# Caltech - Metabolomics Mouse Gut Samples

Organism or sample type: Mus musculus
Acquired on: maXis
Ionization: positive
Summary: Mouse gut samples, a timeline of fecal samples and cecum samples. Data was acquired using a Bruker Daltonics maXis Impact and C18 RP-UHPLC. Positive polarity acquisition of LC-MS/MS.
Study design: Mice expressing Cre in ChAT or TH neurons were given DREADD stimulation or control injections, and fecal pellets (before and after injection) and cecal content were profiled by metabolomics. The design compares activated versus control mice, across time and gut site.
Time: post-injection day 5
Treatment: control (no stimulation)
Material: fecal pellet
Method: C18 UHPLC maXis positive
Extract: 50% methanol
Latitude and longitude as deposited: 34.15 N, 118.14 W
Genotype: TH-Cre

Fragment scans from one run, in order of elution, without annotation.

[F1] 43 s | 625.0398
623.0329 19
622.0295 100
558.0159 4
541.0102 2
540.0064 12
477.9905 5
475.9951 3
455.9876 2
415.9707 2
413.9779 2
393.9714 3
331.9556 2

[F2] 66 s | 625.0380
623.0320 18
622.0292 100
558.0183 4
541.0089 2
540.0059 11
477.9905 4
475.9939 3
455.9868 3
415.9725 2
413.9784 2
393.9700 2
331.9538 1

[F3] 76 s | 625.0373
623.0316 20
622.0287 100
558.0179 3
541.0106 2
540.0066 12
477.9899 4
475.9957 3
455.9867 2
415.9726 1
413.9762 1
393.9713 2
331.9552 1

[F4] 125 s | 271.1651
271.1662 100
171.1134 9
162.0916 5
154.0834 11
144.1058 6
136.0760 19
126.0903 7
108.0784 6
98.0974 6
94.0657 17

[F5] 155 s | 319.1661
319.1651 100
234.1532 5
220.1173 9
219.1142 65
184.0077 5
119.0596 13
84.0794 9
83.0477 6

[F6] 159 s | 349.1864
349.1833 100
254.0852 6
130.0869 6
111.0553 5
86.0942 5
84.0816 10

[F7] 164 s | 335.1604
335.1583 88
276.1216 4
238.1227 10
237.1177 4
236.1063 12
235.1089 100
230.1109 4
189.1016 7
156.0749 5
141.0659 5
135.0548 18
130.0886 4

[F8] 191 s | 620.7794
558.0180 32
541.0113 10
540.0059 100
477.9893 39
475.9953 21
457.9822 6
455.9894 19
415.9715 15
413.9779 11
393.9706 22
353.9572 6
351.9608 11
331.9524 12
289.9430 8

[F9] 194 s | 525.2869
525.2870 100
523.2615 6
323.1142 6
177.1069 6
130.0872 6
120.0822 9
120.0612 7

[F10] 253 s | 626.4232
626.4207 2
624.0338 32
623.0307 100
622.0259 3
559.0212 2
542.0130 2
541.0093 13
540.0016 3
478.9919 4
477.0056 2
468.2524 2
394.9810 2
393.9737 2
331.9528 2

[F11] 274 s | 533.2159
533.2162 21
531.1954 2
436.2513 2
435.2505 5
433.2207 2
418.2415 8
417.2375 15
415.2695 1
415.2336 2
414.2715 3
413.2661 15
160.9502 1
144.9350 2
142.9381 100

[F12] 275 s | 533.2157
533.2137 17
531.3068 4
531.2127 4
530.3138 4
435.2516 15
429.2474 4
418.2352 4
417.2348 14
416.3212 9
415.3202 19
414.2570 4
413.2656 18
142.9376 100

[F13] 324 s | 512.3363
512.3396 100
509.2980 4
123.1163 4

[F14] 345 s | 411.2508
411.2500 100
378.3428 4

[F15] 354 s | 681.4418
681.4388 100

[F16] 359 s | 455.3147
449.2516 7
433.2969 7
416.2880 17
415.2818 100
358.2850 6
357.2774 15
261.1850 7
233.1592 7
201.1270 6
189.1648 7
187.1473 10
162.1375 6
159.1176 8
119.0847 7

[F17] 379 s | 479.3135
479.3113 100
405.1657 4

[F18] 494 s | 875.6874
490.3621 2
469.3549 2
468.3534 16
467.3499 45
467.2974 1
451.3465 3
450.3427 28
449.3394 100

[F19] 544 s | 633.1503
633.1504 100
356.0678 4

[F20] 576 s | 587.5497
587.5493 100
558.0189 2

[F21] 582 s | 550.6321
550.6303 100
314.3093 4
313.2879 5
298.3460 8
296.2595 5
295.2764 5
283.2763 5
282.2771 19

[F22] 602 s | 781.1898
781.1848 100
371.0968 4
360.0333 4
359.0662 3
359.0267 3
358.0709 3
357.0643 15
355.0721 13
341.0226 4
301.0598 4
299.0608 3
285.0064 5
281.0530 5
223.0651 6

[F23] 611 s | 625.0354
623.0302 19
622.0285 100
558.0182 3
541.0080 2
540.0060 12
477.9886 4
475.9939 3
455.9860 2
415.9711 1
413.9768 1
393.9723 2
331.9535 1

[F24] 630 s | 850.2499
445.1199 16
429.0891 24
372.1008 11
371.1001 26
359.0275 34
357.0682 22
356.0736 39
355.0705 100
341.0194 20
300.0629 10
299.0627 26
285.0091 20
281.0505 18
223.0627 18

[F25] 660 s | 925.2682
445.1163 19
431.0899 12
430.0870 22
429.0849 22
371.0984 36
359.0229 30
357.0698 16
356.0708 29
355.0712 100
341.0155 16
299.0612 24
285.0101 20
281.0517 19
223.0668 15

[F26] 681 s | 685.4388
685.4362 100
559.5187 2

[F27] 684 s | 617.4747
561.5197 5
560.5212 34
559.5175 100
558.0147 9
540.0070 17
539.9451 2
477.9925 7
475.9940 7
455.9912 5
416.9583 3
415.9764 4
413.9834 4
393.9704 6

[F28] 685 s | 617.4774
615.5748 9
561.5305 4
560.5221 51
559.5179 100
558.0117 10
540.0063 23
477.9915 17
415.9646 4
413.9781 4
393.9691 8
333.9522 4

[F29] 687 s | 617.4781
615.5815 10
561.5286 9
560.5181 30
559.5166 100
558.0165 10
540.0079 51
477.9908 33
475.9895 13
415.9785 13
393.9766 16
353.9532 11
351.9615 10
331.9507 10
129.9880 9

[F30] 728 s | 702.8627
430.9119 6
363.9308 2
362.9265 19
359.8907 1
294.9407 6
291.9027 2
227.9548 6
226.9507 100
158.9639 25
90.9761 6
